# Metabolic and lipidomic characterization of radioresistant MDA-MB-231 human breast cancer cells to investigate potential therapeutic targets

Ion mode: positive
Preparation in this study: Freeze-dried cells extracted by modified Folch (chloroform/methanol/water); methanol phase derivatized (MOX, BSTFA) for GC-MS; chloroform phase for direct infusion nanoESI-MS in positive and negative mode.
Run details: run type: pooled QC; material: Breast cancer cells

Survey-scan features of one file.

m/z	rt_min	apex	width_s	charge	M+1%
626.9	1.08	2.7e4	8	1	47
522.6	1.08	2.2e4	7	-	-
769.5	1.08	2.2e4	2	-	-
655.2	1.08	2.2e4	1	1	54
633.1	1.08	1.8e4	4	1	60
578.6	1.08	3.8e4	5	-	-
622.8	1.08	2.4e4	7	-	-
833.7	1.08	2.3e4	8	-	-
1108.8	1.08	1.9e4	3	-	-
592.3	1.08	3.6e4	3	-	-
760.0	1.08	3.4e4	2	-	-
585.1	1.08	2.4e4	13	-	-
895.4	1.08	2.2e4	2	-	-
703.9	1.08	2.2e4	1	-	-
640.1	1.08	2.1e4	3	-	-
685.1	1.08	2.1e4	5	-	-
792.6	1.09	2.5e4	6	1	53
687.1	1.09	2.3e4	8	-	-
835.1	1.09	1.9e4	3	-	-
1036.7	1.09	2.2e4	1	-	-
1025.9	1.09	2.0e4	3	-	-
579.1	1.09	2.8e4	4	-	-
834.5	1.09	2.3e4	7	-	-
1036.2	1.09	2.0e4	1	-	-
584.5	1.09	1.9e4	2	-	-
721.2	1.09	2.4e4	3	-	-
797.2	1.09	2.2e4	6	-	-
747.4	1.09	2.2e4	3	-	-
624.5	1.09	2.0e4	3	-	-
1042.9	1.09	1.9e4	1	-	-
897.0	1.09	1.8e4	3	1	63
762.1	1.10	3.1e4	2	-	-
816.5	1.10	3.0e4	14	-	-
814.3	1.10	2.6e4	1	-	-
614.4	1.10	2.6e4	2	1	56
640.8	1.10	2.5e4	8	-	-
576.1	1.10	2.3e4	2	-	-
719.5	1.10	2.0e4	6	-	-
609.9	1.10	3.7e4	12	-	-
1035.3	1.10	2.9e4	4	-	-
824.7	1.10	2.6e4	8	1	74
986.9	1.10	2.6e4	2	-	-
1168.3	1.10	2.2e4	9	1	87
781.0	1.10	1.9e4	2	-	-
509.3	1.10	1.9e4	1	-	-
639.0	1.10	1.9e4	4	-	-
688.2	1.10	1.8e4	3	-	-
790.1	1.10	3.0e4	2	-	-
831.5	1.10	2.1e4	8	-	-
614.0	1.10	1.9e4	6	-	-
759.2	1.10	3.8e4	2	-	-
720.7	1.10	3.4e4	1	-	-
811.7	1.10	2.8e4	5	-	-
733.2	1.10	2.5e4	5	-	-
984.8	1.10	2.4e4	6	-	-
772.5	1.10	2.2e4	13	-	-
835.1	1.10	2.2e4	5	-	-
757.8	1.10	2.2e4	1	-	-
537.0	1.10	2.1e4	11	-	-
608.2	1.10	2.0e4	2	-	-
1056.1	1.10	1.9e4	9	-	-
692.6	1.10	1.8e4	2	-	-
1015.5	1.10	1.8e4	5	-	-
810.5	1.11	2.9e4	7	-	-
782.8	1.11	2.8e4	1	-	-
798.8	1.11	2.6e4	11	-	-
983.2	1.11	2.5e4	1	-	-
591.4	1.11	1.8e4	2	-	-
768.5	1.11	3.0e4	6	-	-
1015.0	1.11	2.4e4	5	-	-
684.1	1.11	2.3e4	7	-	-
1069.4	1.11	2.1e4	3	-	-
596.0	1.11	1.9e4	2	-	-
628.1	1.11	1.8e4	3	-	-
826.0	1.11	1.8e4	6	-	-
896.3	1.11	2.4e4	3	-	-
796.2	1.11	2.1e4	3	-	-
1169.1	1.11	1.9e4	4	-	-
508.7	1.11	2.9e4	3	-	-
799.2	1.11	2.6e4	4	-	-
590.7	1.11	2.1e4	15	-	-
1037.3	1.11	2.1e4	6	-	-
1056.8	1.11	2.0e4	7	-	-
614.6	1.11	2.0e4	9	-	-
817.0	1.11	3.5e4	7	-	-
790.5	1.11	2.4e4	2	1	77
600.8	1.11	2.0e4	9	-	-
532.1	1.12	3.2e4	4	-	-
794.4	1.12	2.3e4	3	-	-
821.6	1.12	2.0e4	3	-	-
944.0	1.12	1.9e4	4	-	-
780.6	1.12	1.8e4	5	-	-
592.4	1.12	2.8e4	4	-	-
815.5	1.12	2.6e4	2	-	-
704.4	1.12	2.4e4	7	-	-
821.0	1.12	2.2e4	1	-	-
775.6	1.12	1.8e4	4	-	-
776.3	1.12	2.3e4	2	-	-
610.1	1.12	3.3e4	4	-	-
609.2	1.12	2.9e4	10	-	-
1014.1	1.12	2.8e4	1	-	-
718.5	1.12	2.5e4	2	-	-
834.0	1.12	2.5e4	7	-	-
985.7	1.12	2.5e4	4	-	-
795.7	1.12	2.4e4	6	-	-
835.3	1.12	2.0e4	2	-	-
818.2	1.12	3.7e4	8	-	-
746.4	1.12	3.2e4	5	-	-
578.7	1.12	3.2e4	3	-	-
593.8	1.12	2.8e4	8	-	-
640.4	1.12	2.5e4	5	-	-
1035.1	1.12	2.1e4	3	-	-
744.4	1.12	2.0e4	4	-	-
896.9	1.13	2.1e4	5	-	-
1042.5	1.13	1.9e4	3	-	-
766.3	1.13	1.9e4	2	1	77
1070.7	1.13	1.8e4	1	-	-
706.6	1.13	2.4e4	8	-	-
777.0	1.13	2.1e4	12	-	-
794.4	1.13	2.1e4	7	-	-
782.2	1.13	2.0e4	1	-	-
773.4	1.13	1.9e4	15	-	-
627.0	1.13	2.5e4	9	-	-
484.9	1.13	1.8e4	3	-	-
784.7	1.13	3.8e4	3	-	-
1035.4	1.13	2.5e4	1	-	-
747.7	1.13	2.4e4	4	-	-
810.1	1.13	2.3e4	4	-	-
606.9	1.13	2.1e4	19	-	-
778.2	1.13	2.0e4	12	-	-
734.5	1.13	3.3e4	6	-	-
1043.3	1.13	2.2e4	16	-	-
643.0	1.13	1.9e4	10	-	-
610.8	1.14	3.8e4	17	-	-
579.1	1.14	3.1e4	1	-	-
703.6	1.14	2.6e4	6	-	-
812.3	1.14	2.3e4	4	-	-
564.6	1.14	2.3e4	3	-	-
794.8	1.14	2.1e4	1	-	-
669.9	1.14	1.9e4	3	-	-
824.3	1.14	1.9e4	5	-	-
679.9	1.14	1.8e4	4	-	-
1034.4	1.14	1.8e4	2	-	-
611.3	1.14	3.5e4	6	1	62
641.1	1.14	2.4e4	5	-	-
775.2	1.14	2.3e4	6	-	-
1169.7	1.14	2.1e4	2	-	-
522.2	1.14	1.9e4	5	-	-
730.4	1.14	2.1e4	6	-	-
791.3	1.14	2.0e4	1	-	-
576.2	1.14	2.4e4	2	-	-
1037.7	1.14	2.2e4	7	-	-
776.2	1.14	2.1e4	8	1	64
834.7	1.14	2.0e4	3	-	-
536.9	1.14	1.8e4	3	-	-
821.0	1.14	3.6e4	1	-	-
782.6	1.14	3.3e4	11	-	-
612.6	1.14	2.7e4	3	-	-
522.6	1.14	2.2e4	8	-	-
748.5	1.14	2.1e4	7	-	-
748.2	1.14	2.0e4	2	-	-
793.3	1.14	2.0e4	6	-	-
835.7	1.14	1.9e4	6	-	-
1058.1	1.14	1.9e4	1	-	-
811.4	1.15	2.7e4	2	-	-
598.7	1.15	2.3e4	3	-	-
792.2	1.15	2.1e4	6	-	-
631.0	1.15	2.0e4	8	-	-
1071.7	1.15	2.0e4	3	1	84
798.9	1.15	2.9e4	2	-	-
1009.3	1.15	3.7e4	6	-	-
758.1	1.15	2.9e4	3	-	-
985.3	1.15	2.7e4	5	-	-
626.3	1.15	2.2e4	1	-	-
613.4	1.15	2.2e4	2	-	-
779.5	1.15	1.9e4	1	1	79
850.4	1.15	1.8e4	1	-	-
735.5	1.15	3.1e4	4	-	-
758.8	1.15	3.0e4	1	-	-
609.7	1.15	2.8e4	3	-	-
796.7	1.15	2.3e4	5	-	-
809.4	1.15	2.2e4	7	-	-
821.2	1.15	2.1e4	3	-	-
773.5	1.15	2.0e4	5	-	-
480.6	1.15	1.9e4	6	-	-
676.2	1.15	1.8e4	10	-	-
815.2	1.15	3.4e4	6	-	-
578.1	1.15	3.2e4	1	-	-
595.8	1.15	2.6e4	4	-	-
623.0	1.15	2.4e4	10	-	-
1169.2	1.15	2.2e4	6	-	-
1033.8	1.15	2.2e4	8	-	-
686.0	1.15	2.1e4	6	-	-
806.1	1.15	1.9e4	3	-	-
598.9	1.15	1.9e4	7	-	-
607.6	1.15	1.8e4	2	-	-
1036.3	1.16	3.6e4	2	-	-
564.2	1.16	2.8e4	6	-	-
775.1	1.16	2.2e4	2	-	-
828.5	1.16	2.0e4	1	1	75
